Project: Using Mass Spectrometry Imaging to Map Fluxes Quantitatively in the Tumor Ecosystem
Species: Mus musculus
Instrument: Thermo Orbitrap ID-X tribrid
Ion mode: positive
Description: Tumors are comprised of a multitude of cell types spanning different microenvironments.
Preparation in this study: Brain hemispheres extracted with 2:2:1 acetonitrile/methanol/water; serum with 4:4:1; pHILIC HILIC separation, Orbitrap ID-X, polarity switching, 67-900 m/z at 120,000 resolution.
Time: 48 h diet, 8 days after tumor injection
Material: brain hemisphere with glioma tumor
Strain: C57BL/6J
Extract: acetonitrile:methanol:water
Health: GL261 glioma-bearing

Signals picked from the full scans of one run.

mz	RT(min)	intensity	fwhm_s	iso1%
190.107	8.65	1.1e4	43	-
113.107	8.65	7.9e3	31	-
188.070	8.65	6.2e3	44	-
170.092	8.65	6.0e3	37	-
176.962	8.65	5.6e3	16	-
95.060	8.68	7.7e3	33	-
100.076	8.68	6.2e3	21	-
280.994	8.68	5.9e3	44	-
89.060	8.68	5.5e3	14	-
132.056	8.68	5.2e3	37	-
393.920	8.68	2.5e3	18	-
306.075	8.71	3.9e3	10	-
130.050	8.74	9.2e3	21	-
86.060	8.74	5.7e3	19	-
139.018	8.74	5.6e3	44	-
111.092	8.74	5.3e3	29	-
240.071	8.74	3.4e3	8	-
114.091	8.78	1.1e4	16	-
139.123	8.78	7.9e3	37	-
245.027	8.78	6.5e3	10	-
157.028	8.78	4.7e3	27	-
100.112	8.78	4.5e3	10	-
152.082	8.78	4.5e3	62	-
406.146	8.78	3.8e3	8	-
126.091	8.78	3.2e3	14	-
141.066	8.78	2.8e3	25	-
116.071	8.81	6.1e3	10	-
414.862	8.81	5.9e3	85	-
100.076	8.81	5.7e3	19	-
258.663	8.81	5.6e3	19	-
483.992	8.81	4.4e3	8	-
111.055	8.81	4.4e3	14	-
130.086	8.81	3.3e3	16	-
78.009	8.81	3.0e3	110	-
212.092	8.84	5.0e4	25	-
158.959	8.84	3.0e4	21	-
322.993	8.84	1.9e4	10	-
516.968	8.84	1.7e4	12	-
411.918	8.84	1.5e4	279	-
341.003	8.84	1.1e4	14	-
98.983	8.84	1.0e4	29	-
131.118	8.84	7.3e3	15	-
692.931	8.84	7.2e3	14	-
123.964	8.84	6.6e3	27	-
132.102	8.84	6.2e3	16	-
553.846	8.84	4.4e3	41	-
206.154	8.84	3.1e3	14	-
74.096	8.87	2.0e4	39	-
202.180	8.87	1.9e4	140	17
145.134	8.87	1.6e4	23	-
83.060	8.87	1.4e4	36	-
114.091	8.87	1.4e4	23	-
206.152	8.87	7.5e3	10	-
87.044	8.87	7.1e3	21	-
199.987	8.87	6.5e3	27	-
88.076	8.87	5.1e3	16	-
106.052	8.87	4.5e3	10	-
157.028	8.87	4.0e3	10	-
154.086	8.87	3.0e3	25	-
167.154	8.87	2.4e3	35	-
139.123	8.91	9.9e3	21	-
113.107	8.91	8.3e3	14	-
134.118	8.91	6.8e3	48	-
99.055	8.91	5.9e3	64	-
151.096	8.91	3.7e3	43	-
111.080	8.91	2.7e3	17	-
260.197	8.94	2.0e4	13	15
424.102	8.94	3.2e3	8	-
103.075	8.97	6.5e3	33	-
353.003	8.97	5.4e3	10	-
212.092	9.00	4.9e4	11	-
640.046	9.00	2.3e4	11	-
816.009	9.00	5.9e3	10	-
116.071	9.00	4.6e3	25	-
266.967	9.03	1.7e4	10	-
121.086	9.03	1.1e4	23	-
442.931	9.03	9.9e3	10	-
93.045	9.03	9.0e3	19	-
87.044	9.03	8.1e3	23	-
111.092	9.03	6.1e3	36	-
205.155	9.03	5.5e3	11	-
125.071	9.03	4.5e3	44	-
84.044	9.03	3.8e3	23	-
129.102	9.03	3.4e3	77	-
110.060	9.03	3.4e3	13	-
74.060	9.03	3.1e3	46	-
394.891	9.07	4.8e4	279	-
173.478	9.07	3.4e4	15	-
612.812	9.07	1.1e4	11	-
770.765	9.07	9.4e3	58	-
113.107	9.07	9.3e3	19	-
614.773	9.07	8.9e3	11	-
86.060	9.07	8.9e3	13	-
88.076	9.07	8.8e3	17	-
340.020	9.07	7.8e3	8	-
115.087	9.07	7.7e3	27	-
158.154	9.07	6.8e3	11	-
91.054	9.07	6.0e3	21	-
86.096	9.07	5.6e3	40	-
163.133	9.07	4.7e3	31	-
104.071	9.10	1.2e4	8	-
112.051	9.10	9.9e3	21	-
405.010	9.10	9.4e3	8	-
598.069	9.10	7.7e3	11	-
456.909	9.10	6.2e3	27	-
111.055	9.10	6.1e3	17	-
137.046	9.10	5.7e3	11	-
104.074	9.10	4.1e3	13	-
104.120	9.10	3.7e3	11	-
104.092	9.10	3.3e3	11	-
104.093	9.10	3.0e3	9	-
105.104	9.13	2.8e4	15	-
88.076	9.13	9.4e3	11	-
104.080	9.13	8.6e3	6	-
152.071	9.13	5.8e3	21	-
104.095	9.13	4.9e3	15	-
104.118	9.13	4.6e3	11	-
104.139	9.13	4.2e3	13	-
173.477	9.16	2.6e4	21	-
104.099	9.16	1.3e4	9	-
104.114	9.16	1.3e4	9	-
121.966	9.16	1.2e4	8	-
177.975	9.16	1.2e4	17	-
105.113	9.16	1.1e4	8	-
95.060	9.16	8.4e3	38	-
100.076	9.16	6.5e3	19	-
104.117	9.16	6.4e3	15	-
105.103	9.16	5.2e3	19	-
164.127	9.16	4.5e3	9	-
106.052	9.16	4.2e3	52	-
113.071	9.16	4.2e3	48	-
126.055	9.16	4.1e3	120	-
104.425	9.16	3.9e3	11	-
523.998	9.19	3.8e4	11	-
104.102	9.19	2.2e4	8	-
90.091	9.19	2.1e4	27	-
138.091	9.19	1.4e4	15	-
104.112	9.19	9.3e3	15	-
97.991	9.19	8.3e3	17	-
116.143	9.19	7.4e3	17	-
699.962	9.19	7.3e3	9	-
157.080	9.19	6.1e3	69	-
89.060	9.19	5.7e3	15	-
148.060	9.19	5.2e3	46	-
104.079	9.19	4.7e3	15	-
674.722	9.19	3.0e3	21	-
341.003	9.22	2.2e4	10	-
145.134	9.22	1.6e4	13	-
92.036	9.26	5.4e4	40	-
93.040	9.26	1.1e4	15	-
106.113	9.26	7.0e3	19	-
72.081	9.26	5.9e3	36	-
212.092	9.29	3.6e4	8	-
138.091	9.29	1.5e4	10	-
131.118	9.29	1.4e4	21	-
100.112	9.29	5.3e3	46	-
157.028	9.29	5.0e3	25	-
714.642	9.29	4.6e3	12	-
126.066	9.29	3.6e3	95	-
234.077	9.29	3.2e3	17	-
101.071	9.29	2.8e3	31	-
352.928	9.32	3.8e4	19	-
114.091	9.32	1.3e4	19	-
390.882	9.32	5.8e3	273	-
191.091	9.32	5.2e3	50	-
123.080	9.32	3.7e3	10	-
97.076	9.32	3.4e3	27	-
106.086	9.32	2.3e3	15	-
193.998	9.35	4.6e4	68	-
110.071	9.35	2.5e4	55	-
164.128	9.35	1.6e4	13	-
126.103	9.35	1.1e4	18	-
109.076	9.35	9.9e3	13	-
121.086	9.35	9.6e3	19	-
112.051	9.35	9.3e3	21	-
93.045	9.35	7.3e3	29	-
100.076	9.35	6.5e3	10	-
265.112	9.35	5.6e3	21	-
89.060	9.35	5.5e3	12	-
99.055	9.35	5.4e3	10	-
90.055	9.35	4.4e3	48	-
857.572	9.35	3.7e3	17	-
203.139	9.35	3.5e3	82	-
118.086	9.35	3.3e3	16	-
471.885	9.35	2.9e3	15	-
92.032	9.35	2.8e3	76	-
729.811	9.35	2.5e3	33	-
212.092	9.38	3.8e4	31	-
178.975	9.38	1.4e4	16	-
158.154	9.38	8.3e3	21	-
122.071	9.38	3.8e3	17	-
160.097	9.38	2.6e3	21	-
154.061	9.38	2.2e3	21	-
214.927	9.42	5.3e3	75	-
80.049	9.45	1.7e4	37	-
175.144	9.45	1.1e4	12	-
109.076	9.45	9.9e3	14	-
393.907	9.45	9.5e3	258	-
113.107	9.45	7.5e3	18	-
82.048	9.45	3.1e3	106	-
